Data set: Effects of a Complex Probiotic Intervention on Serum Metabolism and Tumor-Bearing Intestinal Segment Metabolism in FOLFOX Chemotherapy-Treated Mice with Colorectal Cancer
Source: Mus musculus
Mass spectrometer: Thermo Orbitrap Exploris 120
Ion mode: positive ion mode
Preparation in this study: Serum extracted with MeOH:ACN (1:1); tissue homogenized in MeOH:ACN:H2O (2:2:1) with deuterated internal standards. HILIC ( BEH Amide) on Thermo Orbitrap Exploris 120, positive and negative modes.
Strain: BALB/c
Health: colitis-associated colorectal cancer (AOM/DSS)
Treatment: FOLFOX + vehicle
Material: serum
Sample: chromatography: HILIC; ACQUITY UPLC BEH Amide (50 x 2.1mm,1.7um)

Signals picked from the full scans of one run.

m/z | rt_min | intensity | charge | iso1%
382.258 | 1.88 | 9.5e5 | - | -
199.001 | 1.88 | 9.3e5 | - | -
1052.670 | 1.88 | 4.7e5 | - | -
279.159 | 1.88 | 3.9e5 | - | -
717.552 | 1.89 | 2.8e6 | 1 | 53
1105.719 | 1.89 | 2.0e6 | - | -
1023.715 | 1.89 | 1.3e6 | - | -
1025.655 | 1.89 | 1.2e6 | - | -
115.520 | 1.89 | 1.0e6 | - | -
276.199 | 1.89 | 9.5e5 | - | -
121.412 | 1.90 | 2.4e6 | - | -
480.307 | 1.90 | 1.4e6 | - | -
1058.721 | 1.90 | 9.5e5 | - | -
118.634 | 1.91 | 2.5e6 | - | -
582.425 | 1.91 | 2.2e6 | - | -
1059.732 | 1.91 | 1.7e6 | - | -
566.455 | 1.91 | 1.2e6 | - | -
131.345 | 1.91 | 9.7e5 | - | -
560.312 | 1.92 | 3.2e6 | - | -
116.639 | 1.92 | 2.8e6 | - | -
116.414 | 1.92 | 2.6e6 | - | -
131.094 | 1.92 | 2.1e6 | - | -
131.218 | 1.92 | 1.8e6 | - | -
721.582 | 1.92 | 1.7e6 | - | -
316.248 | 1.92 | 1.2e6 | - | -
625.518 | 1.93 | 2.7e6 | - | -
478.291 | 1.93 | 2.4e6 | - | -
885.547 | 1.93 | 1.5e6 | - | -
1053.686 | 1.93 | 1.4e6 | - | -
454.291 | 1.95 | 2.7e6 | - | -
116.079 | 1.95 | 1.9e6 | - | -
127.516 | 1.96 | 1.6e6 | - | -
1037.656 | 1.97 | 1.8e6 | - | -
124.336 | 1.97 | 1.2e6 | - | -
124.086 | 1.98 | 2.9e6 | - | -
104.107 | 1.98 | 2.6e6 | - | -
124.210 | 1.98 | 2.3e6 | - | -
601.516 | 1.98 | 1.7e6 | - | -
515.312 | 1.99 | 2.7e6 | 2 | 47
594.307 | 1.99 | 2.1e6 | - | -
863.563 | 1.99 | 1.7e6 | - | -
124.337 | 1.99 | 1.4e6 | - | -
124.083 | 1.99 | 1.3e6 | - | -
170.245 | 1.99 | 1.3e6 | - | -
247.920 | 1.99 | 9.3e5 | - | -
510.392 | 2.00 | 3.2e6 | - | -
1002.658 | 2.00 | 2.6e6 | 2 | 97
1003.716 | 2.00 | 2.3e6 | - | -
762.979 | 2.00 | 1.5e6 | 2 | 109
554.391 | 2.01 | 2.1e6 | - | -
504.307 | 2.02 | 2.3e6 | - | -
500.276 | 2.02 | 1.4e6 | - | -
786.401 | 2.02 | 1.2e6 | - | -
370.259 | 2.02 | 1.1e6 | - | -
628.537 | 2.02 | 1.0e6 | - | -
813.683 | 2.03 | 3.1e6 | 1 | 55
506.360 | 2.03 | 2.9e6 | - | -
504.342 | 2.03 | 2.5e6 | 1 | 36
436.281 | 2.03 | 1.8e6 | - | -
574.316 | 2.03 | 1.5e6 | - | -
732.610 | 2.03 | 1.5e6 | 1 | 25
582.320 | 2.03 | 1.4e6 | - | -
811.669 | 2.03 | 1.0e6 | 1 | 60
689.558 | 2.03 | 8.2e5 | - | -
78.175 | 2.03 | 7.9e5 | - | -
729.589 | 2.03 | 5.0e5 | - | -
902.575 | 2.03 | 4.5e5 | - | -
921.591 | 2.03 | 4.4e5 | - | -
78.287 | 2.03 | 3.1e5 | - | -
546.354 | 2.05 | 3.3e6 | - | -
562.326 | 2.05 | 2.6e6 | 1 | 38
575.124 | 2.05 | 2.5e6 | 1 | 26
480.343 | 2.05 | 2.3e6 | 1 | 25
492.249 | 2.05 | 2.2e6 | - | -
559.151 | 2.05 | 2.0e6 | - | -
782.569 | 2.05 | 1.9e6 | 1 | 49
810.600 | 2.05 | 1.9e6 | 1 | 51
540.366 | 2.05 | 1.8e6 | 1 | 25
490.290 | 2.05 | 1.5e6 | 1 | 32
743.500 | 2.05 | 1.2e6 | - | -
516.249 | 2.05 | 1.2e6 | - | -
313.273 | 2.05 | 9.8e5 | - | -
508.411 | 2.05 | 9.8e5 | - | -
784.583 | 2.05 | 7.9e5 | - | -
102.128 | 2.05 | 6.6e5 | - | -
538.385 | 2.05 | 6.5e5 | 1 | 38
466.292 | 2.05 | 6.2e5 | - | -
734.570 | 2.05 | 5.5e5 | 1 | 56
170.117 | 2.05 | 5.3e5 | - | -
706.591 | 2.05 | 5.0e5 | - | -
466.328 | 2.05 | 4.2e5 | - | -
300.216 | 2.05 | 3.7e5 | - | -
88.076 | 2.05 | 3.5e5 | - | -
149.023 | 2.05 | 3.4e5 | - | -
84.286 | 2.05 | 2.4e5 | - | -
188.128 | 2.05 | 2.4e5 | - | -
632.314 | 2.05 | 2.2e5 | - | -
231.141 | 2.06 | 1.7e6 | - | -
174.102 | 2.06 | 1.6e6 | - | -
834.601 | 2.06 | 1.5e6 | 1 | 54
558.319 | 2.06 | 8.2e5 | - | -
310.201 | 2.06 | 5.4e5 | - | -
929.552 | 2.06 | 5.2e5 | - | -
725.556 | 2.06 | 4.8e5 | 1 | 49
452.276 | 2.06 | 4.7e5 | - | -
498.257 | 2.06 | 3.1e5 | - | -
526.351 | 2.06 | 3.1e5 | - | -
775.482 | 2.06 | 2.3e5 | - | -
629.539 | 2.06 | 2.0e5 | - | -
570.458 | 2.06 | 1.9e5 | - | -
808.640 | 2.06 | 1.6e5 | - | -
89.619 | 2.06 | 1.3e5 | - | -
358.259 | 2.07 | 2.3e6 | 1 | 16
275.142 | 2.07 | 1.4e6 | - | -
479.229 | 2.07 | 1.2e6 | 1 | 27
925.519 | 2.07 | 1.1e6 | 1 | 48
927.533 | 2.07 | 7.7e5 | - | -
909.545 | 2.07 | 4.5e5 | - | -
566.322 | 2.07 | 3.9e5 | - | -
211.039 | 2.07 | 3.7e5 | - | -
622.290 | 2.07 | 3.7e5 | - | -
920.585 | 2.07 | 3.5e5 | - | -
186.222 | 2.07 | 3.2e5 | - | -
947.503 | 2.07 | 2.9e5 | - | -
315.134 | 2.07 | 2.7e5 | - | -
602.348 | 2.07 | 2.6e5 | - | -
619.272 | 2.07 | 2.5e5 | - | -
603.300 | 2.07 | 2.5e5 | - | -
402.321 | 2.07 | 2.3e5 | - | -
588.364 | 2.07 | 2.3e5 | - | -
832.585 | 2.07 | 2.2e5 | 1 | 64
742.535 | 2.07 | 2.1e5 | - | -
151.061 | 2.07 | 1.9e5 | - | -
264.108 | 2.07 | 1.9e5 | - | -
781.554 | 2.07 | 1.5e5 | - | -
87.400 | 2.07 | 1.5e5 | - | -
370.368 | 2.07 | 1.5e5 | - | -
240.102 | 2.08 | 3.0e6 | 1 | 18
454.329 | 2.08 | 2.9e6 | 1 | 25
440.314 | 2.08 | 9.5e5 | - | -
658.287 | 2.08 | 7.9e5 | 1 | 35
274.274 | 2.08 | 4.6e5 | - | -
606.319 | 2.08 | 4.0e5 | - | -
462.335 | 2.08 | 3.5e5 | - | -
130.065 | 2.08 | 2.6e5 | - | -
738.306 | 2.08 | 2.4e5 | - | -
99.055 | 2.08 | 2.2e5 | - | -
385.342 | 2.08 | 1.9e5 | - | -
135.003 | 2.08 | 1.5e5 | - | -
205.086 | 2.08 | 1.0e5 | - | -
100.039 | 2.09 | 6.8e5 | - | -
538.351 | 2.09 | 4.8e5 | 1 | 27
379.212 | 2.09 | 3.9e5 | - | -
410.290 | 2.09 | 3.2e5 | - | -
130.159 | 2.09 | 2.1e5 | - | -
228.196 | 2.09 | 1.9e5 | - | -
440.278 | 2.09 | 1.9e5 | - | -
191.082 | 2.09 | 1.9e5 | - | -
166.086 | 2.09 | 1.7e5 | - | -
170.012 | 2.09 | 1.5e5 | - | -
146.081 | 2.09 | 1.4e5 | - | -
248.132 | 2.09 | 1.3e5 | - | -
88.022 | 2.09 | 1.3e5 | - | -
159.076 | 2.09 | 1.2e5 | - | -
172.087 | 2.09 | 1.2e5 | - | -
226.180 | 2.09 | 8.6e4 | - | -
158.060 | 2.09 | 7.1e4 | - | -
583.255 | 2.10 | 1.2e6 | 1 | 41
552.403 | 2.10 | 4.0e5 | - | -
84.044 | 2.10 | 3.5e5 | - | -
177.066 | 2.10 | 3.1e5 | - | -
491.361 | 2.10 | 2.8e5 | - | -
72.081 | 2.10 | 2.4e5 | - | -
140.118 | 2.10 | 2.2e5 | - | -
149.071 | 2.10 | 1.2e5 | - | -
195.061 | 2.10 | 9.4e4 | - | -
564.363 | 2.10 | 8.8e4 | - | -
164.082 | 2.10 | 8.4e4 | - | -
611.185 | 2.10 | 7.9e4 | - | -
170.097 | 2.10 | 7.7e4 | - | -
432.281 | 2.10 | 7.7e4 | - | -
560.335 | 2.11 | 3.1e6 | 1 | 29
534.319 | 2.11 | 5.9e5 | - | -
441.380 | 2.11 | 2.7e5 | - | -
116.071 | 2.11 | 2.6e5 | - | -
75.100 | 2.11 | 1.9e5 | - | -
598.289 | 2.11 | 1.8e5 | - | -
111.092 | 2.11 | 1.8e5 | - | -
132.077 | 2.11 | 1.4e5 | - | -
137.107 | 2.11 | 1.2e5 | - | -
142.159 | 2.11 | 6.8e4 | - | -
524.278 | 2.12 | 8.2e5 | 1 | 33
122.071 | 2.12 | 8.2e5 | - | -
286.201 | 2.12 | 7.0e5 | 1 | 20
114.066 | 2.12 | 6.5e5 | - | -
118.032 | 2.12 | 5.7e5 | - | -
171.149 | 2.12 | 4.8e5 | 1 | 13
158.129 | 2.12 | 3.1e5 | - | -
542.288 | 2.12 | 2.6e5 | - | -
101.071 | 2.12 | 2.3e5 | - | -
85.076 | 2.12 | 2.3e5 | - | -
276.090 | 2.12 | 1.6e5 | - | -
180.066 | 2.12 | 1.5e5 | - | -
115.050 | 2.12 | 1.4e5 | - | -
273.181 | 2.12 | 1.4e5 | - | -
536.370 | 2.12 | 1.3e5 | - | -
145.076 | 2.12 | 1.2e5 | - | -
100.112 | 2.12 | 1.0e5 | - | -
716.436 | 2.12 | 9.0e4 | - | -
189.066 | 2.12 | 8.1e4 | - | -
402.098 | 2.12 | 7.5e4 | - | -
109.040 | 2.12 | 7.0e4 | - | -
388.254 | 2.12 | 7.0e4 | - | -
168.066 | 2.12 | 6.7e4 | - | -
354.337 | 2.12 | 5.8e4 | - | -
567.028 | 2.12 | 5.7e4 | - | -
694.925 | 2.12 | 5.3e4 | - | -
562.349 | 2.13 | 5.5e5 | 1 | 31
258.108 | 2.13 | 5.4e5 | - | -
512.371 | 2.13 | 4.5e5 | - | -
126.066 | 2.13 | 4.2e5 | - | -
578.322 | 2.13 | 3.9e5 | - | -
135.092 | 2.13 | 2.4e5 | - | -
296.064 | 2.13 | 1.9e5 | - | -
202.107 | 2.13 | 1.4e5 | - | -
140.082 | 2.13 | 1.4e5 | - | -
199.181 | 2.13 | 1.4e5 | - | -
354.227 | 2.13 | 1.4e5 | - | -
162.066 | 2.13 | 1.3e5 | - | -
280.090 | 2.13 | 1.1e5 | - | -
206.117 | 2.13 | 1.0e5 | - | -
139.123 | 2.13 | 9.3e4 | - | -
95.060 | 2.13 | 9.3e4 | - | -
738.449 | 2.13 | 7.5e4 | - | -
101.107 | 2.13 | 7.5e4 | - | -
275.277 | 2.13 | 7.5e4 | - | -
328.321 | 2.13 | 7.2e4 | - | -
571.462 | 2.13 | 6.1e4 | - | -
150.055 | 2.13 | 5.1e4 | - | -
125.071 | 2.14 | 1.7e6 | - | -
97.076 | 2.14 | 3.4e5 | - | -
382.259 | 2.14 | 3.4e5 | - | -
510.320 | 2.14 | 2.0e5 | - | -
344.243 | 2.14 | 1.5e5 | - | -
161.071 | 2.14 | 1.4e5 | - | -
179.082 | 2.14 | 1.1e5 | - | -
106.040 | 2.14 | 9.2e4 | - | -
188.082 | 2.14 | 9.0e4 | - | -
187.047 | 2.14 | 6.8e4 | - | -
166.061 | 2.14 | 5.8e4 | - | -
198.062 | 2.16 | 9.0e5 | - | -
413.349 | 2.16 | 8.6e5 | - | -
172.083 | 2.16 | 4.6e5 | - | -
500.277 | 2.16 | 3.6e5 | - | -
274.201 | 2.16 | 3.0e5 | - | -
139.048 | 2.16 | 2.5e5 | - | -
281.090 | 2.16 | 5.8e4 | - | -
273.048 | 2.17 | 7.4e5 | - | -
257.074 | 2.17 | 3.6e5 | - | -
426.285 | 2.17 | 1.6e5 | - | -
103.050 | 2.17 | 7.2e4 | - | -
360.275 | 2.18 | 2.8e6 | 1 | 21
358.259 | 2.18 | 2.5e6 | 1 | 22
609.364 | 2.18 | 6.9e5 | - | -
149.019 | 2.18 | 4.6e5 | - | -
202.039 | 2.18 | 2.8e5 | - | -
184.028 | 2.18 | 2.7e5 | - | -
164.993 | 2.18 | 2.5e5 | - | -
203.022 | 2.18 | 2.4e5 | - | -
284.186 | 2.18 | 1.4e5 | - | -
189.114 | 2.18 | 1.2e5 | - | -
534.319 | 2.19 | 9.9e5 | 1 | 28
538.351 | 2.19 | 4.5e5 | - | -
283.096 | 2.19 | 3.6e5 | - | -
426.322 | 2.19 | 2.5e5 | 1 | 30
99.092 | 2.19 | 2.4e5 | - | -
265.118 | 2.19 | 1.4e5 | - | -
259.115 | 2.19 | 1.2e5 | - | -
550.291 | 2.19 | 1.1e5 | - | -
247.013 | 2.19 | 7.2e4 | - | -
237.133 | 2.19 | 6.5e4 | - | -
373.275 | 2.19 | 6.2e4 | - | -
498.319 | 2.20 | 3.5e5 | - | -
344.226 | 2.20 | 1.4e5 | - | -
372.275 | 2.20 | 1.2e5 | - | -
342.227 | 2.20 | 9.7e4 | - | -
199.064 | 2.20 | 8.5e4 | - | -
642.154 | 2.20 | 7.9e4 | - | -
512.335 | 2.22 | 2.5e6 | 1 | 24
536.335 | 2.22 | 1.4e6 | 1 | 29
143.082 | 2.22 | 3.6e5 | - | -
376.142 | 2.22 | 2.3e5 | - | -
458.348 | 2.22 | 1.6e5 | - | -
576.330 | 2.22 | 1.1e5 | - | -
113.046 | 2.22 | 1.1e5 | - | -
267.120 | 2.22 | 9.7e4 | - | -
139.915 | 2.22 | 6.8e4 | - | -
113.107 | 2.22 | 5.4e4 | - | -
202.098 | 2.22 | 5.2e4 | - | -
146.027 | 2.23 | 1.7e6 | 1 | 5
180.102 | 2.23 | 6.8e5 | - | -
112.050 | 2.23 | 6.3e5 | - | -
102.066 | 2.23 | 4.1e5 | - | -
112.059 | 2.23 | 3.1e5 | - | -
129.102 | 2.23 | 1.8e5 | - | -
356.243 | 2.23 | 1.8e5 | - | -
198.113 | 2.23 | 1.1e5 | - | -
134.118 | 2.23 | 9.4e4 | - | -
185.071 | 2.23 | 7.4e4 | - | -
100.022 | 2.23 | 6.9e4 | - | -
256.097 | 2.23 | 5.9e4 | - | -
155.022 | 2.23 | 5.5e4 | - | -
106.032 | 2.23 | 5.0e4 | - | -
330.228 | 2.24 | 1.7e6 | 1 | 19
318.210 | 2.24 | 3.0e5 | - | -
510.320 | 2.24 | 1.4e5 | - | -
111.066 | 2.24 | 6.6e4 | - | -
135.044 | 2.24 | 5.7e4 | - | -
160.133 | 2.25 | 3.8e5 | - | -
538.387 | 2.25 | 2.4e5 | - | -
272.186 | 2.25 | 1.7e5 | - | -
85.028 | 2.25 | 1.1e5 | - | -
131.082 | 2.25 | 9.6e4 | - | -
114.128 | 2.25 | 8.5e4 | - | -
512.175 | 2.25 | 8.3e4 | - | -
123.092 | 2.25 | 5.7e4 | - | -
220.137 | 2.26 | 3.3e6 | 1 | 11
282.049 | 2.26 | 2.5e6 | 1 | 10
266.075 | 2.26 | 2.4e6 | 1 | 9
130.098 | 2.26 | 1.1e6 | 1 | 5
203.110 | 2.26 | 9.4e5 | - | -
316.194 | 2.26 | 6.7e5 | - | -
509.160 | 2.26 | 5.0e5 | - | -
81.045 | 2.26 | 3.6e5 | - | -
172.097 | 2.26 | 1.6e5 | - | -
357.152 | 2.26 | 1.3e5 | - | -
430.317 | 2.26 | 1.0e5 | - | -
289.041 | 2.26 | 9.8e4 | - | -
245.077 | 2.26 | 8.9e4 | - | -
552.330 | 2.26 | 8.2e4 | - | -
88.112 | 2.26 | 6.9e4 | - | -
174.149 | 2.26 | 6.1e4 | - | -
534.155 | 2.26 | 6.1e4 | - | -
389.992 | 2.26 | 5.1e4 | - | -
97.040 | 2.27 | 5.0e5 | - | -
144.066 | 2.27 | 4.8e5 | - | -
474.225 | 2.27 | 4.1e5 | - | -
267.059 | 2.27 | 3.9e5 | - | -
206.118 | 2.27 | 1.4e5 | - | -
283.033 | 2.27 | 1.3e5 | - | -
194.037 | 2.27 | 1.3e5 | - | -
305.015 | 2.27 | 1.1e5 | - | -
174.112 | 2.27 | 9.8e4 | - | -
343.045 | 2.27 | 8.8e4 | - | -
351.053 | 2.27 | 5.7e4 | - | -
209.056 | 2.27 | 5.6e4 | - | -
332.243 | 2.29 | 3.0e6 | 1 | 19
402.285 | 2.29 | 1.4e6 | 1 | 25
512.371 | 2.29 | 6.2e5 | - | -
400.269 | 2.29 | 5.8e5 | - | -
152.071 | 2.29 | 3.0e5 | - | -
199.108 | 2.29 | 1.1e5 | - | -
602.346 | 2.29 | 1.0e5 | - | -
346.019 | 2.29 | 6.3e4 | - | -
190.086 | 2.30 | 8.2e5 | - | -
328.212 | 2.30 | 4.7e5 | - | -
138.077 | 2.30 | 8.9e4 | - | -
624.375 | 2.30 | 7.3e4 | - | -
207.113 | 2.31 | 1.4e6 | 1 | 13
359.229 | 2.31 | 7.2e5 | - | -
285.131 | 2.31 | 3.7e5 | - | -
236.165 | 2.31 | 1.0e5 | - | -
118.123 | 2.31 | 1.0e5 | - | -
301.105 | 2.31 | 1.0e5 | - | -
176.038 | 2.31 | 6.5e4 | - | -
258.109 | 2.32 | 4.1e5 | - | -
87.092 | 2.32 | 2.3e5 | - | -
398.254 | 2.32 | 1.8e5 | - | -
600.375 | 2.32 | 8.6e4 | - | -
119.064 | 2.32 | 5.4e4 | - | -
70.029 | 2.34 | 4.0e5 | - | -
169.061 | 2.34 | 3.9e5 | - | -
87.055 | 2.34 | 2.1e5 | - | -
478.198 | 2.34 | 1.9e5 | 1 | 29
216.077 | 2.34 | 9.3e4 | - | -
148.039 | 2.34 | 7.6e4 | - | -
204.077 | 2.34 | 7.6e4 | - | -
155.118 | 2.34 | 5.7e4 | - | -
359.150 | 2.34 | 5.0e4 | - | -
160.076 | 2.35 | 6.6e5 | - | -
129.102 | 2.35 | 4.9e5 | - | -
177.102 | 2.35 | 3.3e5 | - | -
128.082 | 2.35 | 2.4e5 | - | -
218.092 | 2.35 | 2.4e5 | - | -
108.048 | 2.35 | 1.9e5 | - | -
292.949 | 2.35 | 1.3e5 | - | -
276.975 | 2.35 | 1.1e5 | - | -
250.038 | 2.35 | 1.1e5 | - | -
203.093 | 2.35 | 7.3e4 | - | -
402.285 | 2.36 | 7.4e5 | - | -
